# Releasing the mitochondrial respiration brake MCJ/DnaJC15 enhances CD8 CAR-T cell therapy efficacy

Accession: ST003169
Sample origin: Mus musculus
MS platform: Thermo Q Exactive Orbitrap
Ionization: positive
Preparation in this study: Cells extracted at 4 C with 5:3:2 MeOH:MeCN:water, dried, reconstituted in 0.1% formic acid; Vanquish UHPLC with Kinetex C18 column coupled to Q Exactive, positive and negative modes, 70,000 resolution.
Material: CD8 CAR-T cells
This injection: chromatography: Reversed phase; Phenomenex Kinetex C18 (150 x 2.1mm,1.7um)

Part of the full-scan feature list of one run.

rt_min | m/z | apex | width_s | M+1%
1.86 | 425.215 | 5.1e5 | 53 | -
1.86 | 169.086 | 3.1e5 | 4 | -
1.86 | 100.076 | 1.6e5 | 37 | -
1.86 | 225.535 | 1.1e5 | 1 | -
1.86 | 95.044 | 9.3e4 | 11 | -
1.86 | 94.546 | 8.4e4 | 9 | -
1.86 | 237.110 | 7.8e4 | 3 | -
1.86 | 360.275 | 7.5e4 | 2 | -
1.86 | 77.999 | 5.7e4 | 7 | -
1.86 | 120.526 | 4.6e4 | 3 | -
1.86 | 157.988 | 4.6e4 | 5 | -
1.87 | 184.986 | 1.1e6 | 12 | -
1.87 | 111.522 | 9.7e5 | 12 | -
1.87 | 158.986 | 3.7e5 | 10 | -
1.87 | 287.146 | 2.0e5 | 3 | -
1.87 | 256.170 | 1.7e5 | 2 | -
1.87 | 167.085 | 1.5e5 | 2 | -
1.87 | 155.107 | 1.5e5 | 4 | -
1.87 | 143.959 | 1.3e5 | 11 | -
1.87 | 446.756 | 1.3e5 | 2 | 56
1.87 | 99.014 | 1.2e5 | 3 | -
1.87 | 375.099 | 1.1e5 | 2 | -
1.87 | 312.238 | 1.0e5 | 2 | -
1.87 | 214.123 | 9.8e4 | 2 | -
1.87 | 191.115 | 9.3e4 | 2 | -
1.87 | 169.134 | 6.4e4 | 2 | -
1.87 | 265.105 | 6.1e4 | 4 | -
1.87 | 295.151 | 5.9e4 | 5 | -
1.87 | 139.018 | 5.6e4 | 7 | -
1.87 | 325.162 | 5.4e4 | 5 | -
1.87 | 155.993 | 5.4e4 | 6 | -
1.87 | 173.117 | 5.3e4 | 3 | -
1.87 | 378.124 | 5.3e4 | 1 | -
1.87 | 157.994 | 4.6e4 | 4 | -
1.87 | 180.990 | 4.4e4 | 6 | -
1.87 | 264.121 | 4.4e4 | 6 | -
1.87 | 122.547 | 2.2e5 | 10 | -
1.87 | 295.212 | 1.9e5 | 2 | -
1.87 | 317.194 | 1.7e5 | 1 | -
1.87 | 448.291 | 1.3e5 | 9 | 30
